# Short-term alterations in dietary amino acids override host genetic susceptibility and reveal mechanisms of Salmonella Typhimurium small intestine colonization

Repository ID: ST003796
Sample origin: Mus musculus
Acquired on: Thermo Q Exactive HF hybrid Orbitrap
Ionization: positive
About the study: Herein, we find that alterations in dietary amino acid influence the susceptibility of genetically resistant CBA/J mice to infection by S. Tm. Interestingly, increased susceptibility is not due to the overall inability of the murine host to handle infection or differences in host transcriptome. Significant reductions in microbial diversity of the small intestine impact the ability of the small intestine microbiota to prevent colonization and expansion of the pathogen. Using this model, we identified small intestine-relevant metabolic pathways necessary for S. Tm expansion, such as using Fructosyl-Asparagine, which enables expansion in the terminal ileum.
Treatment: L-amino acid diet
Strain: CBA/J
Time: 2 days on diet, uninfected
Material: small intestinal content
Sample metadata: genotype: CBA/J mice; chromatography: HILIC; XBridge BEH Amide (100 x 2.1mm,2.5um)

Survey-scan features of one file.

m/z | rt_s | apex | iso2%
558.237 | 294 | 7.1e5 | -
374.228 | 294 | 7.0e5 | -
117.057 | 294 | 5.8e5 | -
149.060 | 294 | 4.0e6 | -
91.054 | 294 | 2.4e6 | -
121.078 | 294 | 1.1e6 | -
165.546 | 294 | 1.0e6 | -
205.103 | 294 | 9.7e5 | -
93.070 | 294 | 8.7e5 | -
188.076 | 294 | 6.9e5 | -
230.098 | 294 | 6.4e5 | -
119.748 | 294 | 5.4e5 | -
381.210 | 295 | 1.8e6 | -
165.543 | 295 | 5.8e5 | -
322.176 | 295 | 5.4e5 | -
218.158 | 295 | 1.2e6 | -
360.232 | 295 | 9.6e5 | -
395.226 | 295 | 8.8e5 | -
119.073 | 295 | 6.4e5 | -
104.058 | 295 | 1.9e6 | -
543.350 | 295 | 1.0e6 | -
77.039 | 295 | 7.7e5 | -
681.378 | 295 | 6.4e5 | -
190.086 | 295 | 5.5e5 | -
633.360 | 296 | 6.1e5 | -
324.189 | 296 | 8.0e5 | -
166.083 | 296 | 3.5e6 | -
173.130 | 296 | 1.1e6 | -
409.242 | 296 | 9.2e5 | -
166.094 | 296 | 8.3e5 | -
387.260 | 297 | 3.3e6 | -
127.125 | 297 | 9.7e5 | -
239.137 | 297 | 8.5e5 | -
166.096 | 297 | 1.1e6 | -
494.811 | 297 | 1.0e6 | -
714.234 | 297 | 1.0e6 | -
430.274 | 297 | 1.9e6 | -
630.382 | 297 | 1.2e6 | -
366.202 | 297 | 1.1e6 | -
173.130 | 298 | 9.1e5 | -
451.252 | 298 | 3.1e6 | -
74.096 | 298 | 2.5e6 | -
210.050 | 298 | 6.7e5 | -
652.363 | 298 | 5.6e5 | -
407.228 | 298 | 6.0e5 | -
388.184 | 298 | 5.8e5 | -
209.092 | 299 | 7.7e5 | -
419.228 | 299 | 6.3e5 | -
790.453 | 299 | 6.9e5 | -
167.084 | 299 | 6.4e5 | -
320.164 | 299 | 1.2e6 | -
189.074 | 299 | 1.2e6 | -
385.244 | 299 | 1.1e6 | -
452.256 | 299 | 6.5e5 | -
342.146 | 299 | 5.3e5 | -
242.063 | 300 | 7.8e5 | -
811.432 | 300 | 7.4e5 | -
789.450 | 300 | 1.5e6 | -
417.270 | 300 | 1.4e6 | -
738.382 | 300 | 1.2e6 | -
664.315 | 300 | 5.5e5 | -
393.213 | 301 | 1.1e6 | -
87.094 | 302 | 9.3e5 | -
131.718 | 302 | 1.3e6 | -
132.487 | 302 | 1.2e6 | -
262.165 | 302 | 6.9e5 | -
285.121 | 303 | 1.4e6 | -
444.281 | 303 | 1.0e6 | -
131.716 | 303 | 6.8e5 | -
415.195 | 303 | 6.0e5 | -
794.483 | 303 | 6.7e5 | -
157.108 | 304 | 2.0e6 | -
141.066 | 304 | 6.4e5 | -
663.388 | 304 | 1.5e6 | -
647.393 | 304 | 6.1e5 | -
520.280 | 304 | 5.3e5 | -
112.050 | 304 | 2.2e6 | -
578.297 | 305 | 2.5e6 | -
447.202 | 305 | 1.9e6 | -
777.039 | 305 | 1.0e6 | -
494.812 | 305 | 8.3e5 | -
362.113 | 305 | 6.7e5 | -
302.150 | 305 | 1.2e6 | 29
549.320 | 305 | 1.1e6 | -
403.255 | 305 | 9.8e5 | -
478.264 | 305 | 6.6e5 | -
300.192 | 306 | 2.0e6 | -
303.131 | 306 | 8.9e5 | -
389.239 | 306 | 6.2e5 | -
112.050 | 306 | 3.6e6 | -
249.127 | 306 | 2.3e6 | -
456.281 | 306 | 1.3e6 | -
303.191 | 306 | 8.2e5 | -
380.218 | 306 | 9.9e5 | 16
244.093 | 307 | 3.7e6 | -
266.075 | 307 | 1.4e6 | -
298.128 | 307 | 7.8e5 | -
112.050 | 307 | 3.9e6 | -
310.173 | 307 | 8.0e5 | -
288.192 | 307 | 3.0e6 | -
560.311 | 307 | 1.1e6 | -
487.178 | 307 | 9.1e5 | -
346.233 | 307 | 7.8e5 | -
366.202 | 308 | 1.2e6 | -
74.096 | 308 | 2.8e6 | -
391.201 | 308 | 1.4e6 | -
413.183 | 308 | 5.4e5 | -
118.086 | 309 | 1.2e6 | -
312.192 | 309 | 1.1e6 | -
541.334 | 309 | 6.8e5 | -
840.422 | 309 | 6.2e5 | -
713.455 | 309 | 1.7e6 | 8
818.440 | 309 | 8.4e5 | 12
365.192 | 310 | 8.0e5 | -
494.812 | 311 | 7.2e5 | -
531.310 | 312 | 7.8e5 | -
544.334 | 312 | 5.9e5 | -
313.121 | 314 | 5.5e5 | 5
309.138 | 316 | 9.0e5 | -
74.096 | 316 | 3.5e6 | -
310.174 | 317 | 6.7e5 | -
116.071 | 317 | 6.5e5 | -
318.202 | 318 | 2.1e6 | -
609.251 | 318 | 6.5e5 | -
374.228 | 319 | 1.1e6 | -
461.243 | 319 | 3.4e6 | -
426.180 | 319 | 2.7e6 | -
483.225 | 319 | 1.1e6 | -
474.292 | 319 | 7.1e5 | -
578.297 | 319 | 1.4e6 | -
777.040 | 319 | 9.5e5 | -
469.184 | 320 | 5.6e5 | -
347.095 | 320 | 1.8e6 | -
230.158 | 320 | 1.3e6 | -
462.246 | 320 | 7.6e5 | -
131.718 | 320 | 7.1e5 | -
360.213 | 320 | 6.6e5 | -
575.319 | 320 | 1.4e6 | -
381.211 | 321 | 8.8e5 | -
251.137 | 321 | 1.2e6 | -
87.094 | 321 | 6.7e5 | -
675.392 | 321 | 6.6e5 | -
359.229 | 321 | 2.2e6 | -
134.106 | 321 | 1.7e6 | -
456.207 | 321 | 1.1e6 | 13
132.487 | 321 | 7.1e5 | -
330.202 | 321 | 6.2e5 | -
237.123 | 321 | 2.1e6 | -
445.265 | 321 | 1.4e6 | -
340.184 | 321 | 1.0e6 | -
513.299 | 321 | 9.1e5 | -
411.221 | 321 | 8.5e5 | -
467.248 | 321 | 6.1e5 | -
431.250 | 321 | 5.7e5 | -
427.184 | 321 | 5.4e5 | -
285.102 | 321 | 5.4e5 | -
514.324 | 321 | 5.3e5 | -
306.081 | 322 | 3.0e6 | -
601.297 | 322 | 1.4e6 | 11
614.387 | 322 | 1.3e6 | -
789.428 | 322 | 9.2e5 | -
385.244 | 322 | 8.0e5 | -
276.134 | 322 | 6.5e5 | -
353.191 | 322 | 6.2e5 | -
364.186 | 322 | 5.6e5 | -
431.286 | 322 | 8.1e5 | -
470.297 | 322 | 7.8e5 | -
366.202 | 322 | 5.3e5 | -
320.164 | 322 | 1.1e6 | 27
225.121 | 322 | 2.6e6 | -
244.079 | 322 | 1.3e6 | -
415.255 | 322 | 8.0e5 | -
488.308 | 322 | 6.3e5 | -
152.057 | 323 | 2.6e6 | -
352.187 | 323 | 1.2e6 | -
389.239 | 323 | 1.6e6 | -
447.202 | 323 | 1.5e6 | -
362.113 | 323 | 5.4e5 | -
373.244 | 323 | 6.6e5 | -
148.097 | 324 | 6.1e5 | -
367.195 | 324 | 2.4e6 | -
264.144 | 324 | 1.6e6 | -
296.158 | 324 | 1.3e6 | -
405.271 | 324 | 5.9e5 | -
274.176 | 324 | 2.4e6 | -
599.340 | 324 | 1.1e6 | -
449.239 | 324 | 1.0e6 | -
577.334 | 324 | 6.7e5 | -
332.218 | 324 | 5.7e5 | -
84.912 | 324 | 1.9e6 | -
396.213 | 324 | 6.2e5 | -
383.169 | 325 | 1.9e6 | 5
86.909 | 325 | 9.2e5 | -
281.150 | 325 | 5.4e5 | -
312.132 | 325 | 2.0e6 | 7
322.055 | 325 | 1.4e6 | 7
241.095 | 325 | 1.4e6 | 6
427.195 | 325 | 7.3e5 | -
74.096 | 325 | 2.8e6 | -
74.096 | 326 | 3.0e6 | -
